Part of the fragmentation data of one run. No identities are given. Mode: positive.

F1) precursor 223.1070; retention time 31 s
223.108(100); 205.093(6); 176.958(2); 164.068(8); 152.070(2); 151.061(9); 150.057(39); 149.077(2); 139.056(2); 109.967(3); 74.058(5); 67.052(6)

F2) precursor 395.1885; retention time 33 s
395.190(100); 378.871(2); 377.169(1); 372.089(2); 353.013(3); 351.032(2); 350.191(4); 349.040(2); 337.065(1); 319.005(4); 311.063(1); 292.908(5)

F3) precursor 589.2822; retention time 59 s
589.285(100); 587.781(1); 586.191(1); 546.267(1); 527.261(1); 479.847(1); 367.197(2); 214.151(1); 140.072(1); 108.039(1); 86.094(1)

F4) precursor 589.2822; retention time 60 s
589.285(100); 573.297(1); 526.250(1); 412.201(1); 395.181(1); 367.191(2)

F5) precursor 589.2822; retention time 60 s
589.283(100); 571.262(7); 527.247(7); 439.210(4); 414.168(4); 395.200(6); 395.178(6); 393.197(3); 377.169(4); 368.199(17); 367.193(68); 350.163(10); 349.179(4); 348.143(3); 324.146(3); 287.075(3); 136.058(4); 129.099(4)

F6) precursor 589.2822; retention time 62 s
589.274(100); 572.264(11); 545.239(5); 528.264(5); 398.196(7); 395.175(12); 377.158(7); 369.167(5); 368.176(17); 367.184(33); 350.169(5); 350.141(6); 284.112(5); 265.093(8); 226.106(6); 194.062(5); 179.127(5); 140.054(6)

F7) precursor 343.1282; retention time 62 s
241.043(36); 213.051(100); 133.011(28)

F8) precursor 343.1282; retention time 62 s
328.197(6); 326.109(18); 325.101(37); 305.981(5); 295.087(6); 269.036(14); 241.047(15); 223.036(5); 214.051(9); 213.051(100); 129.059(12); 125.043(5)

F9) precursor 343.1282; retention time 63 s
328.139(24); 327.058(35); 326.104(13); 325.148(26); 325.104(100); 301.105(14); 275.989(15); 249.151(21); 241.046(9); 237.048(27); 234.121(40); 229.043(29); 213.048(52); 151.023(33); 145.014(13); 136.058(13); 128.908(62); 114.046(30)

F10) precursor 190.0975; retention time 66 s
190.101(100); 175.077(12); 172.081(2); 164.089(5); 163.085(2); 159.060(2); 148.067(2); 133.076(1); 119.066(1); 98.062(2); 88.975(1)

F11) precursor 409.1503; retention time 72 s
409.151(100); 394.178(1); 392.157(1); 376.175(1); 364.121(1); 352.167(1); 351.168(3); 350.165(14); 350.004(1); 332.155(1); 285.117(1); 264.172(1); 263.115(1); 180.990(1); 176.089(1); 174.090(1)

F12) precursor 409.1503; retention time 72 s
391.128(5); 351.167(27); 350.167(100); 332.153(19); 309.101(10); 308.117(5); 305.139(10); 287.132(5); 279.068(12); 258.038(13); 241.116(9); 207.074(15); 184.081(8); 183.005(8); 155.036(18); 147.094(8); 85.084(8); 71.047(5)

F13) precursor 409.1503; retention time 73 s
409.145(24); 394.225(12); 352.167(29); 351.166(19); 350.164(100); 333.165(26); 332.159(36); 319.097(14); 308.112(23); 264.124(12); 237.020(23); 222.143(16); 220.113(16); 192.039(20); 177.086(32); 125.057(17); 74.067(15); 69.033(21)

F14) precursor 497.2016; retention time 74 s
497.197(34); 439.225(33); 438.218(67); 409.147(8); 394.194(9); 383.152(14); 382.157(11); 381.156(39); 376.176(11); 365.178(13); 364.181(100); 350.165(20); 338.205(17); 323.169(25); 322.170(35); 249.094(9); 235.134(8); 141.060(11)

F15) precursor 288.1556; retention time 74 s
288.156(100); 273.160(8); 273.100(32); 270.144(10); 254.930(15); 248.101(5); 244.142(6); 244.029(8); 227.117(15); 202.016(7); 190.099(8); 175.016(6); 136.003(24); 115.009(12); 113.008(7); 111.006(5); 95.083(9); 69.031(15)

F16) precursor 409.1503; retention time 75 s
409.152(100); 394.055(11); 391.238(14); 350.166(33); 350.042(10); 348.962(7); 336.074(14); 318.091(6); 315.167(11); 308.030(7); 299.075(8); 264.098(9); 263.021(6); 255.108(16); 183.029(8); 144.039(6); 99.051(15); 69.032(7)

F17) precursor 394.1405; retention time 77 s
346.189(5); 302.108(40); 302.066(3); 301.116(100); 283.104(27); 261.016(7); 247.183(10); 207.120(23); 199.046(15); 171.055(19); 154.080(23)

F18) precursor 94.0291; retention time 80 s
66.032(100); 65.023(11); 64.019(30); 56.015(5)

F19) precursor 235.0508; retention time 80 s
235.050(100); 220.169(3); 217.040(1); 208.107(2); 196.130(5); 192.072(2); 191.066(4); 173.101(2); 149.981(1); 147.111(3); 144.024(2); 142.029(51); 116.005(1); 108.039(3); 86.059(2); 68.048(2)

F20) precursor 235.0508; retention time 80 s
218.070(10); 210.182(12); 191.067(100); 189.071(14); 182.081(19); 177.101(15); 176.046(17); 174.088(9); 168.173(13); 158.051(12); 152.109(19); 150.094(25); 144.022(42); 144.008(41); 142.027(61); 124.992(17); 110.064(18); 94.062(29)

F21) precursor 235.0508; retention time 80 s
191.069(25); 176.044(29); 151.037(100); 139.035(39); 133.067(43); 119.080(42); 115.050(25); 107.085(42); 107.047(32); 100.021(36); 91.051(35); 82.034(36); 82.010(32); 77.036(49); 69.070(56); 67.051(49); 67.017(52); 61.048(48)

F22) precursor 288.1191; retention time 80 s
288.120(100); 273.980(4); 271.081(5); 270.144(1); 263.054(5); 257.097(16); 256.095(46); 253.084(3); 176.106(2); 130.064(10)

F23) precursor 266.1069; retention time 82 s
266.108(100); 249.173(3); 249.090(4); 248.165(1); 248.101(6); 238.215(1); 207.136(1); 205.142(3); 194.044(5); 184.049(6); 183.045(12); 182.049(59)

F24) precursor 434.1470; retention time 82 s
434.145(100); 420.236(3); 419.209(1); 418.260(4); 416.255(2); 408.111(3); 385.114(2); 375.232(8); 370.211(1); 366.192(2); 363.680(4); 306.133(9); 290.084(7); 288.089(20); 247.135(3); 206.050(3); 133.097(3); 85.066(6)

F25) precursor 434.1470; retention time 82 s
373.252(41); 346.213(46); 320.188(48); 290.103(42); 288.080(39); 253.112(46); 247.146(34); 232.112(57); 212.087(31); 190.099(29); 189.081(94); 176.085(34); 175.086(100); 174.077(80); 86.068(42); 80.047(31); 71.049(43); 58.066(81)

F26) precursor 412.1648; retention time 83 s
412.160(8); 396.178(11); 382.173(9); 378.161(38); 293.771(6); 268.047(15); 267.053(10); 266.051(100); 223.048(9); 182.004(7); 181.991(10); 151.980(18)

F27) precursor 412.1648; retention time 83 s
412.161(3); 397.169(17); 396.168(12); 394.088(4); 355.139(4); 342.199(3); 268.043(7); 267.053(14); 266.050(100); 257.104(4); 254.034(4); 249.055(4); 248.037(3); 232.044(5); 231.953(3); 183.998(4); 182.997(4); 181.994(33)

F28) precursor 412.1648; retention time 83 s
380.167(9); 378.167(8); 359.176(21); 269.069(8); 266.049(10); 248.048(12); 202.066(9); 201.045(9); 185.011(7); 183.988(14); 182.998(12); 181.995(100); 175.031(8); 158.039(8); 157.023(14); 146.998(11); 106.014(7); 54.976(11)

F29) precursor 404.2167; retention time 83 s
387.156(25); 386.155(100); 368.140(19); 254.071(11); 232.051(47); 199.061(15); 190.040(12); 175.031(48); 95.995(13)

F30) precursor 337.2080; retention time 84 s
319.155(6); 281.029(32); 255.002(36); 233.055(49); 194.995(4); 192.920(22); 177.972(44); 160.023(4); 152.066(22); 119.037(47); 112.030(82); 111.045(35); 105.025(70); 95.032(27); 91.006(93); 69.026(58); 59.007(100); 57.027(28)

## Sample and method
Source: Antarctic bacteria
Mass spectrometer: Agilent QTOF
Treatment: untreated control
Medium: ISP4
Title: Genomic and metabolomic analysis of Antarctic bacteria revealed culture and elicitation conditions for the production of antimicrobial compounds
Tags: Metabolome, Antarctic, Bacteria
